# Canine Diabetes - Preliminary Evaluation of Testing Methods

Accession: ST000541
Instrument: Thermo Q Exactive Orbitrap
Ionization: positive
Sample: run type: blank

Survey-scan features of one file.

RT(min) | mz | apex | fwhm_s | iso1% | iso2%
12.84 | 88.5089 | 1.2e5 | 4 | - | -
12.84 | 84.0637 | 4.1e5 | 2 | - | -
12.85 | 70.0125 | 2.8e5 | 5 | - | -
12.85 | 227.1999 | 2.0e5 | 3 | - | -
12.85 | 214.2524 | 1.2e5 | 4 | - | -
12.85 | 249.1820 | 1.2e5 | 3 | - | -
12.85 | 530.3232 | 8.3e4 | 3 | - | -
12.86 | 134.0708 | 9.3e4 | 19 | - | -
12.86 | 338.2896 | 8.5e4 | 2 | - | -
12.87 | 227.1273 | 7.8e4 | 3 | - | -
12.87 | 143.1063 | 1.1e5 | 8 | - | -
12.87 | 112.0482 | 8.2e4 | 12 | - | -
12.87 | 194.0044 | 6.6e4 | 3 | - | -
12.87 | 227.1634 | 9.7e4 | 3 | - | -
12.88 | 572.4355 | 7.8e4 | 4 | - | -
12.88 | 91.0084 | 2.4e5 | 5 | - | -
12.88 | 251.1634 | 2.2e5 | 2 | 24 | -
12.89 | 92.0062 | 8.8e4 | 3 | - | -
12.89 | 258.2786 | 8.4e4 | 3 | - | -
12.90 | 294.2631 | 2.9e5 | 2 | 18 | -
12.90 | 277.2365 | 2.2e5 | 2 | - | -
12.90 | 88.0756 | 2.2e5 | 118 | - | -
12.90 | 299.2184 | 2.1e5 | 2 | 20 | -
12.90 | 92.5031 | 1.9e5 | 3 | - | -
12.90 | 88.5089 | 1.1e5 | 3 | - | -
12.90 | 167.1064 | 9.1e4 | 3 | - | -
12.90 | 87.0553 | 7.0e4 | 89 | - | -
12.90 | 99.0138 | 1.8e5 | 6 | - | -
12.90 | 77.5001 | 6.7e4 | 3 | - | -
12.91 | 82.0221 | 2.7e5 | 30 | - | -
12.91 | 70.9910 | 1.4e5 | 26 | - | -
12.91 | 112.0502 | 7.7e4 | 2 | - | -
12.92 | 97.0760 | 2.7e5 | 221 | - | -
12.92 | 528.4096 | 1.2e5 | 9 | 37 | -
12.92 | 91.0083 | 2.4e5 | 3 | - | -
12.92 | 286.3099 | 6.7e4 | 3 | - | -
12.93 | 84.0576 | 8.1e4 | 3 | - | -
12.93 | 401.2867 | 7.6e4 | 3 | - | -
12.93 | 111.9873 | 7.1e4 | 3 | - | -
12.93 | 92.5031 | 1.9e5 | 2 | - | -
12.94 | 265.1791 | 1.2e5 | 3 | 25 | -
12.94 | 92.0060 | 7.7e4 | 3 | - | -
12.95 | 339.2496 | 3.0e5 | 2 | 21 | -
12.95 | 255.1923 | 4.0e5 | 2 | 15 | -
12.95 | 229.1212 | 2.7e5 | 2 | 29 | -
12.95 | 70.0124 | 2.6e5 | 4 | - | -
12.95 | 227.1235 | 1.8e5 | 2 | 35 | -
12.95 | 226.6250 | 7.5e4 | 2 | - | -
12.95 | 185.1531 | 3.0e5 | 6 | 15 | -
12.95 | 484.3834 | 2.3e5 | 9 | 34 | -
12.95 | 263.2360 | 1.0e5 | 2 | - | -
12.95 | 167.1428 | 8.4e4 | 4 | - | -
12.96 | 233.2104 | 2.9e5 | 2 | 17 | -
12.96 | 414.2142 | 8.2e4 | 3 | - | -
12.96 | 92.5031 | 2.1e5 | 3 | - | -
12.96 | 88.5089 | 1.3e5 | 5 | - | -
12.96 | 102.0654 | 8.0e4 | 1 | - | -
12.96 | 111.9876 | 7.4e4 | 1 | - | -
12.97 | 73.5316 | 9.5e4 | 29 | - | -
12.97 | 91.0082 | 2.7e5 | 1 | - | -
12.97 | 84.0576 | 8.0e4 | 4 | - | -
12.98 | 92.0058 | 7.2e4 | 4 | - | -
12.99 | 233.1893 | 4.2e5 | 2 | 20 | -
12.99 | 91.0083 | 2.6e5 | 4 | - | -
12.99 | 70.9910 | 1.5e5 | 12 | - | -
12.99 | 399.2630 | 1.0e5 | 20 | - | -
12.99 | 445.3124 | 8.8e4 | 4 | - | -
13.00 | 440.3571 | 3.6e5 | 5 | 26 | -
13.01 | 227.1999 | 1.1e5 | 3 | - | -
13.01 | 410.7609 | 1.9e5 | 76 | - | -
13.01 | 185.6263 | 9.5e4 | 18 | - | -
13.02 | 92.0063 | 8.1e4 | 5 | - | -
13.02 | 70.0124 | 2.4e5 | 3 | - | -
13.02 | 114.5161 | 1.2e5 | 11 | - | -
13.03 | 110.9885 | 2.2e5 | 10 | - | -
13.03 | 77.9985 | 1.4e5 | 29 | - | -
13.04 | 259.1897 | 3.0e5 | 2 | 17 | -
13.04 | 396.3310 | 4.0e5 | 6 | - | -
13.04 | 92.5031 | 2.4e5 | 6 | - | -
13.04 | 401.2863 | 1.7e5 | 6 | 23 | -
13.04 | 379.3042 | 1.0e5 | 4 | - | -
13.04 | 223.1688 | 6.6e4 | 11 | - | -
13.05 | 87.0553 | 6.6e4 | 5 | - | -
13.06 | 197.1895 | 2.4e5 | 5 | - | -
13.06 | 397.3344 | 1.1e5 | 6 | - | -
13.06 | 84.0576 | 7.8e4 | 4 | - | -
13.07 | 99.0138 | 2.1e5 | 10 | - | -
13.07 | 102.0656 | 8.3e4 | 17 | - | -
13.07 | 92.0062 | 6.7e4 | 1 | - | -
13.07 | 102.0624 | 1.3e5 | 17 | - | -
13.07 | 88.5089 | 1.1e5 | 4 | - | -
13.09 | 91.0083 | 2.6e5 | 4 | - | -
13.09 | 92.0062 | 7.8e4 | 1 | - | -
13.10 | 352.3049 | 4.9e5 | 5 | 19 | -
13.10 | 335.2780 | 2.2e5 | 5 | 20 | -
13.11 | 357.2602 | 2.6e5 | 5 | 23 | -
13.11 | 213.1842 | 1.6e5 | 3 | - | -
13.11 | 111.9857 | 8.3e4 | 18 | - | -
13.11 | 111.1423 | 8.0e4 | 2 | - | -
13.11 | 172.9903 | 6.6e4 | 5 | - | -
13.12 | 202.5088 | 1.2e5 | 96 | - | -
13.12 | 217.1218 | 1.4e5 | 5 | - | -
13.12 | 78.9987 | 8.3e4 | 7 | - | -
13.13 | 295.1895 | 4.0e5 | 3 | 20 | -
13.13 | 92.5031 | 2.0e5 | 2 | - | -
13.13 | 92.0063 | 8.1e4 | 4 | - | -
13.13 | 208.0984 | 9.5e4 | 2 | - | -
13.13 | 411.2625 | 9.3e4 | 41 | - | -
13.13 | 266.9374 | 7.7e4 | 56 | - | -
13.13 | 317.1716 | 7.3e4 | 3 | - | -
13.14 | 197.1531 | 2.6e5 | 3 | - | -
13.14 | 88.5089 | 1.3e5 | 5 | - | -
13.14 | 70.0125 | 2.4e5 | 6 | - | -
13.14 | 308.2786 | 4.1e5 | 6 | 25 | -
13.14 | 313.2341 | 3.5e5 | 10 | 21 | -
13.14 | 70.9910 | 1.3e5 | 4 | - | -
13.14 | 484.3836 | 1.2e5 | 3 | 39 | -
13.15 | 291.2521 | 2.7e5 | 5 | 20 | -
13.15 | 99.0138 | 2.0e5 | 7 | - | -
13.17 | 88.5088 | 1.2e5 | 3 | - | -
13.18 | 411.7681 | 1.1e5 | 23 | - | -
13.19 | 91.0274 | 2.3e5 | 30 | - | -
13.19 | 102.0092 | 6.8e4 | 8 | - | -
13.19 | 92.5031 | 2.4e5 | 8 | - | -
13.20 | 440.3572 | 2.1e5 | 3 | 27 | -
13.20 | 253.1791 | 8.0e4 | 3 | - | -
13.21 | 70.0125 | 2.1e5 | 14 | - | -
13.21 | 199.1687 | 4.2e5 | 3 | 14 | -
13.21 | 269.2081 | 1.8e5 | 5 | - | -
13.21 | 247.2259 | 1.2e5 | 7 | - | -
13.21 | 92.0062 | 7.9e4 | 5 | - | -
13.22 | 172.9904 | 7.3e4 | 2 | - | -
13.22 | 126.9718 | 6.9e4 | 44 | - | -
13.22 | 261.4647 | 6.6e4 | 4 | - | -
13.22 | 110.0499 | 7.0e4 | 34 | - | -
13.23 | 112.0503 | 8.6e4 | 9 | - | -
13.23 | 88.5089 | 1.3e5 | 2 | - | -
13.24 | 117.0279 | 8.5e4 | 18 | - | -
13.24 | 396.3308 | 2.6e5 | 3 | 23 | -
13.24 | 401.2866 | 1.1e5 | 3 | 27 | -
13.25 | 91.0083 | 2.9e5 | 3 | - | -
13.26 | 315.2522 | 7.6e4 | 2 | - | -
13.27 | 88.5088 | 1.4e5 | 2 | - | -
13.27 | 255.2310 | 1.1e5 | 3 | - | -
13.28 | 99.0138 | 2.1e5 | 7 | - | -
13.28 | 440.3575 | 6.5e4 | 2 | - | -
13.28 | 259.1897 | 8.8e4 | 3 | - | -
13.29 | 88.5089 | 1.4e5 | 5 | - | -
13.29 | 225.1845 | 7.6e4 | 10 | - | -
13.29 | 352.3051 | 2.9e5 | 3 | - | -
13.30 | 335.2780 | 1.6e5 | 3 | - | -
13.30 | 110.9901 | 2.4e5 | 6 | - | -
13.30 | 357.2601 | 1.5e5 | 3 | 24 | -
13.30 | 111.0537 | 1.4e5 | 2 | - | -
13.31 | 92.0064 | 1.0e5 | 5 | - | -
13.31 | 353.3081 | 6.6e4 | 3 | - | -
13.33 | 70.9910 | 1.6e5 | 14 | - | -
13.33 | 383.1665 | 7.5e4 | 3 | - | -
13.33 | 92.5031 | 2.7e5 | 5 | - | -
13.33 | 311.1254 | 1.3e5 | 2 | - | -
13.34 | 91.0083 | 3.0e5 | 6 | - | -
13.34 | 102.0657 | 8.6e4 | 3 | - | -
13.34 | 221.1165 | 1.2e5 | 2 | - | -
13.34 | 193.1220 | 6.7e4 | 3 | - | -
13.34 | 99.0137 | 2.2e5 | 23 | - | -
13.34 | 291.2520 | 2.0e5 | 4 | 23 | -
13.35 | 308.2786 | 3.3e5 | 4 | 22 | -
13.35 | 313.2342 | 2.4e5 | 4 | 23 | -
13.35 | 267.1712 | 3.9e5 | 2 | 12 | -
13.36 | 116.5240 | 3.6e5 | 95 | - | -
13.36 | 111.0539 | 1.1e5 | 3 | - | -
13.36 | 119.0816 | 8.3e4 | 27 | - | -
13.36 | 84.0576 | 8.1e4 | 18 | - | -
13.37 | 110.9887 | 2.4e5 | 6 | - | -
13.37 | 424.2703 | 9.1e4 | 33 | - | -
13.37 | 102.0652 | 7.3e4 | 3 | - | -
13.37 | 153.9930 | 1.0e5 | 114 | - | -
13.37 | 354.9312 | 8.2e4 | 54 | - | -
13.37 | 224.9888 | 8.1e4 | 71 | - | -
13.37 | 258.2784 | 2.2e5 | 3 | - | -
13.38 | 92.5031 | 2.2e5 | 1 | - | -
13.39 | 193.5035 | 2.3e5 | 86 | - | -
13.39 | 200.2003 | 2.2e5 | 2 | 14 | -
13.39 | 119.0134 | 1.9e5 | 90 | - | -
13.39 | 149.0594 | 1.0e5 | 2 | - | -
13.39 | 178.5673 | 7.5e4 | 1 | - | -
13.39 | 223.9877 | 4.8e5 | 191 | - | -
13.39 | 181.9956 | 8.8e4 | 54 | - | -
13.39 | 134.0316 | 8.6e4 | 4 | - | -
13.40 | 90.0085 | 1.2e5 | 6 | - | -
13.40 | 82.0221 | 1.8e5 | 24 | - | -
13.40 | 102.0089 | 6.8e4 | 9 | - | -
13.41 | 424.7758 | 9.7e4 | 13 | - | -
13.42 | 92.0060 | 1.1e5 | 1 | - | -
13.42 | 215.9828 | 1.0e5 | 147 | - | -
13.42 | 282.2783 | 7.3e4 | 1 | - | -
13.43 | 396.3310 | 2.1e5 | 2 | 22 | -
13.43 | 398.7608 | 2.0e5 | 100 | - | -
13.43 | 102.0618 | 8.5e4 | 6 | - | -
13.43 | 401.2866 | 9.1e4 | 3 | 19 | -
